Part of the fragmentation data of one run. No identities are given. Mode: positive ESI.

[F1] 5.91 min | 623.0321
125.965/4
269.925/4
289.931/7
291.927/4
331.944/11
351.950/9
353.946/5
393.963/24
413.971/13
415.966/15
455.983/18
457.980/6
475.990/21
477.985/38
540.004/100
541.005/9
558.015/28
623.032/98

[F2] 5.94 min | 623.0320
125.965/4
289.930/6
290.916/5
291.924/4
329.948/5
331.944/12
351.952/8
353.946/5
373.956/5
393.964/23
395.962/4
413.971/16
415.966/14
455.983/20
457.980/5
475.989/21
477.985/37
540.004/100
541.006/10
558.015/33
623.031/87

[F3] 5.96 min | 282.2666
67.019/21
69.035/50
71.050/15
72.047/16
79.021/36
81.037/50
83.017/15
83.053/100
86.028/24
93.039/66
95.055/73
97.035/78
97.071/93
100.046/57
107.057/79
109.072/29
111.052/58
111.090/18
114.063/33
121.074/63
123.091/16
125.070/29
128.081/26
135.091/83
139.087/33
142.099/14
149.109/48
153.104/17
163.125/28
167.119/12
177.142/14
191.158/18
240.252/43
247.226/27
265.236/12
282.267/35

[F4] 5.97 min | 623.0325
289.931/7
331.944/12
351.950/8
353.947/5
393.964/19
413.972/12
415.968/13
455.983/17
457.977/6
475.992/20
477.986/36
540.004/100
541.008/10
558.015/29
623.031/98

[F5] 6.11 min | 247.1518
70.031/8
98.029/6
103.025/5
107.030/12
120.053/29
124.061/100
125.063/7
148.063/19
153.044/5
154.051/18
155.050/5
165.092/5
172.089/8
189.089/5

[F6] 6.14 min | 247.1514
83.028/5
98.030/7
103.026/5
107.033/7
120.053/31
124.060/100
125.063/10
148.062/31
153.043/7
154.049/15
165.094/9
172.091/11
189.091/6

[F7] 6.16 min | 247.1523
70.030/8
98.030/5
107.034/8
120.054/19
124.060/100
125.061/5
148.063/38
153.043/5
154.051/22
165.092/14

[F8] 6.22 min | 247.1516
70.032/5
98.029/8
107.033/10
120.053/20
124.060/100
125.061/6
148.063/27
154.051/11
165.090/6
189.091/5
245.116/5

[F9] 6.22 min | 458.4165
339.317/100
340.320/26
458.416/11

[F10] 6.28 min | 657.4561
311.276/5
360.180/5
654.599/4
657.454/100

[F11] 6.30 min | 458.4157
339.316/100
340.319/37
458.415/16

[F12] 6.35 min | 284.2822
88.044/9
100.046/3
102.061/10
186.167/3
284.282/100

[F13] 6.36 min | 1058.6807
216.905/2
1058.676/100

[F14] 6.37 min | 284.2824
81.038/1
88.045/10
95.056/1
96.051/1
102.062/9
107.057/2
116.079/5
130.097/3
144.116/4
158.133/2
186.163/1
214.196/2
228.212/1
282.261/1
284.282/100

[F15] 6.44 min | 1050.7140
86.065/12
199.162/9
201.104/8
227.159/26
229.102/10
245.171/12
342.193/24
352.240/24
370.253/13
455.283/55
456.285/14
465.331/19
473.292/12
483.338/28
540.374/9
568.367/18
578.413/15
586.380/12
596.425/32
597.428/9
681.456/14
691.495/8
699.467/100
700.471/40
701.477/10
709.514/14
710.516/8
711.453/10
806.537/9
824.530/8
937.630/18
938.636/8
1022.717/9
1032.704/14
1033.702/10
1050.713/87

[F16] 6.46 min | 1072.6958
828.516/1
1072.694/100

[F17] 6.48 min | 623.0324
269.924/6
289.932/7
331.944/10
333.939/4
351.953/7
353.947/4
393.963/21
413.971/13
415.966/13
455.982/20
457.979/7
475.990/23
477.986/37
540.004/100
541.007/10
558.015/32
623.032/97

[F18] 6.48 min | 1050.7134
86.065/16
199.160/15
227.160/21
229.102/12
245.170/10
342.193/29
352.241/19
360.207/11
370.251/16
437.274/11
455.282/55
456.286/15
465.327/14
473.291/17
483.341/22
484.345/9
540.370/9
568.369/19
569.372/9
578.415/11
586.378/11
596.425/25
597.432/15
681.457/13
699.467/100
700.467/39
701.474/9
709.516/15
710.510/8
711.453/8
824.544/13
937.625/19
938.626/10
1032.702/13
1033.712/8
1050.713/93

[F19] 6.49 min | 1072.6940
721.443/1
1072.694/100

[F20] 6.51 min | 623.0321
289.932/7
329.949/4
331.944/11
351.951/8
353.946/4
373.958/4
393.964/22
395.960/5
413.970/12
415.966/14
455.981/19
457.979/6
475.990/22
477.985/38
540.004/100
541.005/9
558.016/33
623.032/99

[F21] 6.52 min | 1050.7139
86.064/23
199.162/18
201.107/14
227.158/30
228.163/11
229.103/15
245.172/20
340.249/15
342.193/41
343.195/14
352.239/28
370.249/20
409.274/12
455.281/67
456.285/18
465.330/15
483.337/29
522.364/12
540.372/24
568.365/16
586.381/13
596.427/39
597.436/21
681.454/13
685.460/19
699.466/96
700.470/36
701.470/15
709.514/16
711.454/21
806.540/16
822.599/11
937.623/24
1022.719/13
1033.703/15
1050.717/100

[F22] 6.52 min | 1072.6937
299.053/2
1072.698/100

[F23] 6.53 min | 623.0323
269.923/4
289.931/6
331.944/11
351.950/8
353.947/5
373.958/4
393.964/23
395.959/5
413.972/15
415.966/13
455.983/19
457.979/7
475.990/22
477.986/39
540.004/100
541.009/10
558.016/31
623.031/100

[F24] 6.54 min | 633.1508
223.045/2
225.027/2
299.063/2
300.053/2
356.064/2
357.059/2
373.091/3
431.089/1
633.150/100

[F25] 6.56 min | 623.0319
289.932/5
290.916/4
291.927/5
331.945/10
351.951/8
353.945/4
373.955/5
393.964/22
413.971/11
415.966/13
455.983/19
457.978/6
475.991/17
477.986/39
478.980/4
540.004/98
541.004/10
558.014/31
623.032/100

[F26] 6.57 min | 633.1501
167.033/1
223.047/3
224.047/2
225.031/2
226.033/1
283.035/1
284.998/2
286.998/2
287.996/1
299.052/1
300.050/1
301.046/3
355.067/3
356.065/2
357.060/5
358.058/1
361.013/1
371.092/1
373.087/1
631.435/1
633.149/100

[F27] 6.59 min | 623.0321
287.937/4
289.930/7
291.928/4
331.944/12
333.938/4
351.951/7
353.946/6
373.956/5
393.964/22
395.959/4
413.972/14
415.967/14
455.982/21
457.978/6
475.989/20
477.985/37
540.003/100
541.006/10
558.015/31
623.032/100

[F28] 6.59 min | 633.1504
167.033/1
223.045/1
224.044/1
225.042/2
279.108/1
281.038/1
284.997/5
286.997/2
299.044/2
300.051/1
301.050/2
343.004/1
355.058/3
356.060/2
357.057/4
358.056/1
359.020/2
360.026/1
361.013/1
373.091/1
374.106/1
631.387/1
631.429/1
631.489/1
633.149/100

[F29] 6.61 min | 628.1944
73.012/9
91.025/6
167.034/7
207.013/5
223.046/40
224.046/20
225.024/25
226.026/10
255.219/4
266.981/12
268.983/5
281.035/10
282.039/5
283.251/4
284.997/49
285.994/13
286.992/6
297.070/4
299.050/54
300.050/14
301.048/15
303.011/8
341.006/6
355.062/100
356.062/49
357.056/21
359.022/30
360.018/9
361.020/5
371.090/15
372.094/5
373.074/8
429.077/5
430.079/7
625.037/24
625.291/9

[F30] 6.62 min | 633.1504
223.044/3
227.025/3
299.039/3
329.232/3
355.064/4
357.058/3
373.093/4
633.150/100

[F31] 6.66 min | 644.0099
255.218/8
283.251/22
284.252/10
311.279/9
640.588/4
641.447/7
641.588/5
642.426/100
644.007/8

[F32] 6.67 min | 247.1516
83.028/4
107.031/4
120.054/12
124.061/100
148.063/28
154.051/9
165.091/8

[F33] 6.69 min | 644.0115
283.250/12
311.281/5
641.463/4
642.426/100
644.010/5

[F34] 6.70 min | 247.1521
107.031/7
120.055/13
124.060/100
148.063/19
154.051/4
165.091/7

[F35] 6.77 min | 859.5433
312.973/1
617.313/11
618.315/2
629.504/2
631.322/2
645.350/4
646.337/2
859.543/100

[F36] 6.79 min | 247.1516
120.054/11
124.061/100
148.063/22
149.066/5
154.052/11
165.091/8

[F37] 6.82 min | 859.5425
283.005/2
496.429/1
617.317/4
631.329/5
645.344/5
857.195/2
859.543/100

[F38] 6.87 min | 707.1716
194.984/3
223.047/2
227.030/1
281.039/1
284.997/1
286.000/2
286.994/2
299.053/3
301.054/2
302.049/2
355.062/4
356.064/4
357.058/3
359.019/1
360.020/3
361.016/3
374.088/1
432.077/1
495.252/1
537.488/5
538.487/2
704.511/1
705.375/2
707.170/100

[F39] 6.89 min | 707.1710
73.013/1
109.071/1
147.044/1
151.023/1
167.032/1
194.982/1
223.046/2
225.026/1
225.047/2
267.987/1
283.040/1
284.998/2
286.997/2
299.050/4
300.052/1
301.050/2
311.285/1
355.061/2
356.062/2
357.059/4
358.063/1
359.018/2
360.029/1
361.018/2
371.107/1
373.099/1
374.101/1
375.070/1
429.084/1
430.077/1
437.186/1
495.255/1
537.482/4
538.486/1
705.483/1
707.172/100

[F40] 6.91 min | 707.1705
167.035/1
194.981/1
207.013/1
223.044/3
224.050/1
225.043/1
226.025/1
227.024/1
281.044/1
283.032/1
284.997/2
286.002/1
286.995/2
299.051/2
300.048/2
301.045/1
302.049/1
342.007/1
343.008/1
355.060/5
356.060/2
357.060/5
358.061/1
359.024/2
360.023/2
361.016/3
362.021/1
372.089/1
373.091/1
430.083/1
431.079/1
437.183/1
537.486/1
607.388/1
705.504/1
707.171/100

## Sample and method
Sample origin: Staphylococcus sp.
Mass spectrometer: impact HD
This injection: setting: human skin isolate; medium: TSB; extract: SPE HLB, 100% MeOH elution; material: culture extract of skin isolate
Dataset: Human Skin Microbiome Isolates
Accession: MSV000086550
